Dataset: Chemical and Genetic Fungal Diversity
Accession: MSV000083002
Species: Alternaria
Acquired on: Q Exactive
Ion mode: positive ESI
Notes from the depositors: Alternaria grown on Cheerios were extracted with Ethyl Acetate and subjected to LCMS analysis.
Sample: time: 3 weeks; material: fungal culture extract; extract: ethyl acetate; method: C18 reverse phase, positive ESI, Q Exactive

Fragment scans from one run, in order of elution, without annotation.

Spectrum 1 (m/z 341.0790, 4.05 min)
144.9818 / 516,
201.0883 / 818,
202.9632 / 1873,
220.9740 / 10000,
230.9696 / 724,
243.9899 / 7290,
244.9933 / 429

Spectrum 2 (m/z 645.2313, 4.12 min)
336.0030 / 1495,
345.0157 / 585,
374.0550 / 431,
392.0654 / 9106,
393.0680 / 999,
448.1278 / 10000,
449.1310 / 1313

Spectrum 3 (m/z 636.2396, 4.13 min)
124.0390 / 349,
180.1016 / 531,
278.0497 / 1442,
439.1331 / 1685,
442.0838 / 728,
456.1490 / 670,
457.1438 / 7583,
458.1459 / 1121,
636.2374 / 10000

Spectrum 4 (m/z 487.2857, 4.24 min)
123.0825 / 542,
311.1998 / 1310,
373.2174 / 729,
389.2465 / 776,
390.0711 / 426,
401.2120 / 762,
407.2569 / 1642,
451.2641 / 583,
468.2783 / 1317,
469.2747 / 10000,
470.2779 / 1539,
487.2866 / 2786

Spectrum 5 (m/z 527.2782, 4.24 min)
215.1272 / 113,
424.0902 / 54,
425.0946 / 58,
462.1447 / 50,
463.1471 / 72,
480.1546 / 140,
481.1563 / 221,
509.2672 / 231,
527.2773 / 10000

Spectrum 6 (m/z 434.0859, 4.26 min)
86.0962 / 434,
100.0213 / 709,
152.1065 / 510,
156.1016 / 471,
174.0215 / 4202,
180.1013 / 420,
197.1280 / 5347,
203.9777 / 478,
209.9708 / 2333,
221.1282 / 694,
237.9653 / 830,
239.0842 / 1403,
248.1277 / 763,
249.1228 / 718,
253.0998 / 1531,
272.0800 / 995,
278.9838 / 500,
285.0721 / 1777,
334.9945 / 483,
336.0020 / 1199,
336.0403 / 613,
345.0157 / 1516,
360.0392 / 814,
378.0497 / 10000,
379.0526 / 1094,
392.0653 / 2869,
392.2032 / 527,
393.0678 / 671,
416.0750 / 596

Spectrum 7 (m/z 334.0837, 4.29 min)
158.9735 / 811,
176.9841 / 409,
252.0303 / 702,
270.0417 / 6519,
271.0448 / 433,
288.0521 / 7300,
289.0552 / 577,
293.0575 / 10000,
294.0604 / 935,
311.0680 / 2345,
334.0837 / 1862

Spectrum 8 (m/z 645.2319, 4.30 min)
336.0031 / 1559,
345.0157 / 591,
374.0554 / 437,
392.0654 / 9692,
393.0683 / 970,
448.1279 / 10000,
449.1305 / 1326

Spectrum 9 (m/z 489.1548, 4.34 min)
336.0030 / 2043,
345.0156 / 1009,
374.0550 / 529,
391.0568 / 461,
392.0652 / 10000,
393.0681 / 1160,
448.1277 / 7222,
449.1309 / 1072

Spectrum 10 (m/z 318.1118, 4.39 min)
134.0962 / 456,
161.0957 / 854,
175.1115 / 498,
254.0691 / 1218,
272.0800 / 10000,
273.0835 / 673,
277.0854 / 565,
290.0905 / 2861,
295.0958 / 2141

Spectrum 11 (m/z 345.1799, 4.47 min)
81.0697 / 546,
95.0489 / 701,
95.0853 / 427,
97.0646 / 388,
105.0696 / 374,
107.0853 / 624,
109.1010 / 466,
120.0805 / 8315,
121.0839 / 442,
121.1008 / 375,
123.0437 / 824,
131.0489 / 430,
135.0801 / 452,
138.1275 / 644,
141.0543 / 654,
144.0805 / 348,
145.1008 / 1024,
147.1165 / 751,
149.0595 / 393,
156.1014 / 441,
159.1163 / 517,
186.0910 / 367,
187.1478 / 1035,
201.1631 / 414,
221.1160 / 463,
224.0000 / 399,
232.0963 / 573,
249.1466 / 365,
254.1533 / 1936,
282.1481 / 675,
299.1744 / 5117,
300.1556 / 1797,
309.1830 / 526,
317.1847 / 609,
327.1949 / 1199,
345.1780 / 10000

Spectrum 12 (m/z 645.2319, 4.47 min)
336.0031 / 1445,
345.0155 / 573,
374.0551 / 408,
392.0655 / 9131,
393.0682 / 881,
448.1279 / 10000,
449.1310 / 1244

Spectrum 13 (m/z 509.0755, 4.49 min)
330.9887 / 386,
331.9966 / 442,
347.9918 / 1309,
348.9987 / 485,
383.0083 / 556,
388.0232 / 355,
396.9971 / 897,
409.9946 / 344,
414.0021 / 397,
452.0047 / 529,
453.0131 / 7363,
454.0159 / 947,
509.0757 / 10000

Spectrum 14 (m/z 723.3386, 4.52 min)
237.0793 / 3801,
255.0898 / 2303,
260.0954 / 438,
263.1310 / 471,
343.1504 / 1142,
359.1154 / 4678,
360.1189 / 503,
377.1261 / 10000,
378.1297 / 1252,
385.1635 / 434,
395.1365 / 529,
400.1419 / 1772,
403.1782 / 1315,
403.2122 / 646,
421.1885 / 1112,
443.2457 / 1250,
583.2926 / 4182,
584.2962 / 939,
723.3387 / 9961

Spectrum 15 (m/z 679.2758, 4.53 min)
237.0793 / 2424,
255.0898 / 1307,
359.1155 / 3684,
377.1261 / 10000,
378.1295 / 975,
395.1368 / 472,
400.1419 / 1033,
679.2759 / 5747

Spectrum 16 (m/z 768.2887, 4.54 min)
307.0130 / 2720,
310.0645 / 576,
335.0075 / 1853,
356.0695 / 2664,
363.0754 / 893,
374.0802 / 2959,
375.0833 / 496,
387.2132 / 506,
391.0701 / 7441,
392.0697 / 2351,
409.0809 / 700,
431.1377 / 3811,
432.0956 / 786,
432.1429 / 487,
448.1287 / 1030,
448.2308 / 402,
535.1639 / 428,
570.0229 / 510,
571.0403 / 1429,
571.1843 / 10000,
572.1875 / 1978

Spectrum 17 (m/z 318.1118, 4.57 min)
161.0957 / 920,
179.1063 / 1801,
254.0690 / 1115,
255.1374 / 515,
259.0597 / 833,
272.0800 / 10000,
273.0833 / 641,
277.0850 / 437,
283.1322 / 673,
290.0905 / 2815,
295.0957 / 2257,
301.1425 / 673

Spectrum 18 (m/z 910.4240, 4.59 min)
336.0029 / 819,
392.0652 / 7861,
393.0680 / 1033,
409.2724 / 2134,
427.2828 / 649,
437.2144 / 2500,
438.2175 / 657,
445.2934 / 1714,
448.1275 / 10000,
449.1307 / 1560,
482.1728 / 484,
537.2156 / 473,
564.2387 / 514,
620.2642 / 4370,
621.2672 / 1061,
638.2750 / 1263,
647.2879 / 1467,
677.2975 / 3147,
678.3000 / 712,
695.3082 / 5435,
696.3110 / 1212

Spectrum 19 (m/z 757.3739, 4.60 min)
203.1038 / 512,
343.1505 / 1952,
437.2146 / 10000,
438.2176 / 1448

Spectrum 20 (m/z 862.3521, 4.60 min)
336.0030 / 1089,
345.0156 / 479,
392.0651 / 8716,
393.0679 / 1063,
448.1276 / 10000,
449.1306 / 1497

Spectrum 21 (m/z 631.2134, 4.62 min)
336.0031 / 1114,
345.0158 / 911,
360.0394 / 538,
378.0497 / 8589,
379.0527 / 844,
391.0686 / 409,
392.0655 / 5918,
393.0683 / 635,
434.1121 / 10000,
435.1145 / 1221,
448.1278 / 4570,
449.1306 / 611

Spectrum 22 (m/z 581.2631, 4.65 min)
55.9346 / 1049,
212.9714 / 4285,
226.9508 / 1963,
230.9820 / 4917,
245.0463 / 1207,
248.0495 / 1536,
250.0643 / 833,
253.9977 / 814,
266.0591 / 1083,
267.0673 / 2727,
270.0416 / 6055,
285.0290 / 1598,
285.0774 / 947,
287.0439 / 2937,
288.0522 / 6660,
293.0569 / 1398,
324.0523 / 1104,
330.1267 / 1670,
334.0728 / 1826,
348.1369 / 4590,
349.1430 / 1307,
350.1039 / 1095,
361.1329 / 1764,
367.1511 / 920,
381.1227 / 813,
405.1212 / 1350,
423.1327 / 6021,
424.1404 / 6973,
435.1693 / 1433,
437.1484 / 1002,
445.1523 / 988,
449.1481 / 2323,
452.1354 / 1147,
463.1640 / 10000,
464.1691 / 2465,
545.2426 / 4788

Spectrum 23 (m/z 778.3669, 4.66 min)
212.9716 / 511,
230.9821 / 508,
270.0415 / 566,
287.0445 / 558,
288.0518 / 792,
336.0031 / 1178,
345.0160 / 506,
348.1370 / 731,
361.1329 / 482,
362.1925 / 757,
392.0654 / 10000,
393.0682 / 1172,
405.1222 / 409,
419.1708 / 416,
423.1327 / 2634,
424.1399 / 2712,
439.2303 / 1042,
448.1279 / 8691,
449.1326 / 1586,
463.1638 / 2047,
464.1681 / 551,
545.2425 / 1548,
546.2452 / 416

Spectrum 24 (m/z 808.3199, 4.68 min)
108.0932 / 525,
121.1010 / 2467,
202.1346 / 708,
228.0591 / 1655,
230.0748 / 1129,
274.0645 / 1018,
307.0131 / 2053,
335.0078 / 1263,
351.0747 / 989,
363.0750 / 757,
368.1060 / 562,
370.1214 / 652,
372.1251 / 405,
391.0702 / 4727,
392.0706 / 3076,
396.1001 / 999,
398.1408 / 680,
409.0804 / 412,
414.1114 / 2681,
415.1150 / 471,
432.0961 / 644,
448.1281 / 1442,
471.1691 / 1437,
611.2155 / 10000,
612.2180 / 2185

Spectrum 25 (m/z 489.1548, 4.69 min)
336.0029 / 1986,
345.0155 / 991,
350.0545 / 401,
374.0549 / 592,
392.0651 / 10000,
393.0679 / 1138,
448.1275 / 7876,
449.1307 / 1095

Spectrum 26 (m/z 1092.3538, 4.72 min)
336.0029 / 1754,
345.0155 / 708,
374.0548 / 453,
392.0650 / 9971,
393.0678 / 997,
448.1275 / 10000,
449.1305 / 1142

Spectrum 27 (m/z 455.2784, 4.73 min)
57.0701 / 1816,
69.0698 / 2781,
71.0491 / 4626,
81.0697 / 2173,
83.0853 / 2089,
93.0698 / 1326,
95.0854 / 2010,
97.0646 / 3835,
99.0803 / 1593,
107.0853 / 1613,
109.0647 / 1573,
109.1011 / 1403,
111.0802 / 3811,
119.0853 / 1064,
121.1010 / 1967,
123.1165 / 1484,
133.1009 / 1168,
139.1113 / 1072,
173.0957 / 2749,
175.1112 / 1196,
189.0906 / 3950,
203.1063 / 1257,
225.1271 / 1289,
265.1582 / 1326,
279.1375 / 2350,
281.1530 / 2620,
283.1694 / 1127,
297.1483 / 2202,
299.1636 / 1465,
309.1838 / 1804,
311.1990 / 1301,
327.1949 / 1130,
367.1898 / 1484,
419.2580 / 1959,
437.2688 / 6499,
455.2843 / 10000

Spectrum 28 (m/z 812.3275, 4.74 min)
322.0599 / 464,
336.0029 / 1509,
345.0155 / 584,
350.0548 / 2059,
374.0548 / 422,
392.0652 / 10000,
393.0681 / 1278,
419.1273 / 1299,
448.1277 / 8115,
449.1307 / 1261,
517.1491 / 2067,
573.2112 / 6030,
574.2142 / 1349

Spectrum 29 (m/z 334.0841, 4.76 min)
158.9735 / 829,
176.9840 / 447,
252.0303 / 696,
257.0802 / 590,
270.0416 / 6313,
271.0446 / 502,
288.0521 / 6670,
289.0550 / 471,
292.9886 / 478,
293.0574 / 10000,
293.9924 / 721,
294.0603 / 988,
311.0680 / 2157,
334.0840 / 2712

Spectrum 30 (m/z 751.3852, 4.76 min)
178.0834 / 2234,
327.1668 / 728,
345.1773 / 6021,
346.1805 / 911,
387.1877 / 10000,
388.1908 / 1638

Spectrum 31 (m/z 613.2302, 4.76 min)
108.0931 / 568,
121.1009 / 604,
134.1087 / 989,
204.1505 / 870,
228.0589 / 1392,
230.0745 / 1041,
272.0486 / 1396,
274.0644 / 4475,
275.0682 / 532,
276.0798 / 4399,
277.0850 / 565,
284.0489 / 578,
288.0505 / 490,
290.0591 / 1379,
292.0745 / 849,
294.0904 / 3308,
302.0588 / 716,
307.0128 / 5249,
308.0696 / 1333,
317.1062 / 914,
335.0076 / 2847,
352.1114 / 1499,
363.0751 / 1255,
370.1215 / 1290,
380.1083 / 872,
391.0701 / 6694,
392.0762 / 2524,
398.1161 / 3652,
399.1190 / 552,
416.1268 / 10000,
417.1300 / 1525,
432.0963 / 942,
455.1742 / 1052,
473.1846 / 7690,
474.1878 / 1409,
613.2307 / 5137

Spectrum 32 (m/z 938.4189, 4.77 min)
336.0029 / 1087,
345.0155 / 411,
392.0652 / 8657,
393.0680 / 842,
448.1277 / 10000,
449.1308 / 1246

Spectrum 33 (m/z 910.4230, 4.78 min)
336.0030 / 993,
390.0703 / 551,
392.0652 / 7910,
393.0682 / 1260,
409.2722 / 1098,
419.1742 / 1503,
420.1775 / 413,
445.2933 / 914,
446.1324 / 715,
448.1277 / 10000,
449.1307 / 1956,
620.2649 / 1447,
638.2751 / 553,
647.2888 / 424,
677.2982 / 1118,
695.3090 / 2478,
696.3120 / 618,
713.3188 / 557,
714.1570 / 448

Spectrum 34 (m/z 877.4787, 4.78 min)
178.0834 / 1344,
327.1667 / 524,
345.1774 / 4617,
346.1804 / 525,
387.1859 / 10000,
388.1884 / 1143,
513.2810 / 7490,
514.2841 / 1556

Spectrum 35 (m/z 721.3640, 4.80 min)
177.0518 / 1920,
178.0835 / 1532,
203.1039 / 1810,
327.1671 / 601,
345.1776 / 5020,
346.1808 / 552,
357.1664 / 9189,
358.1696 / 1301,
387.1880 / 10000,
388.1910 / 1229

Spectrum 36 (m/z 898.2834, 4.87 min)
83.0490 / 517,
276.9427 / 873,
336.0032 / 1351,
345.0157 / 540,
374.0559 / 412,
392.0654 / 10000,
393.0684 / 1348,
434.1122 / 417,
442.1660 / 512,
448.1279 / 9438,
449.1310 / 1682,
496.0207 / 500,
637.2066 / 662,
672.1386 / 429,
701.1784 / 7656,
702.1825 / 1538

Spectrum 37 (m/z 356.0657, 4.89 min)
95.0854 / 416,
165.0544 / 448,
177.0519 / 1384,
203.1039 / 1218,
212.9714 / 1554,
226.9507 / 2192,
230.9819 / 717,
235.9873 / 1403,
240.9663 / 2126,
253.9978 / 9463,
255.0005 / 659,
272.0085 / 5161,
295.0243 / 928,
310.1172 / 469,
328.0707 / 10000,
329.0737 / 888

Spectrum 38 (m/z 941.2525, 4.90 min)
336.0031 / 1357,
345.0159 / 553,
392.0653 / 9150,
393.0682 / 1242,
448.1278 / 10000,
449.1309 / 1733

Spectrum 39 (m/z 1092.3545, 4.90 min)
336.0027 / 1539,
345.0154 / 660,
374.0547 / 424,
392.0649 / 9253,
393.0676 / 885,
448.1273 / 10000,
449.1303 / 1143

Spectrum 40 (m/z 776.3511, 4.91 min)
212.9714 / 1276,
230.9820 / 1567,
270.0417 / 964,
282.0541 / 1877,
287.0443 / 889,
288.0521 / 1185,
308.0574 / 574,
336.0031 / 1401,
345.0159 / 452,
392.0654 / 10000,
393.0684 / 1381,
407.1379 / 1447,
423.1330 / 969,
424.1405 / 4739,
425.1440 / 603,
448.1279 / 8999,
449.1312 / 1404,
461.1485 / 1735,
543.2274 / 456,
561.2371 / 544
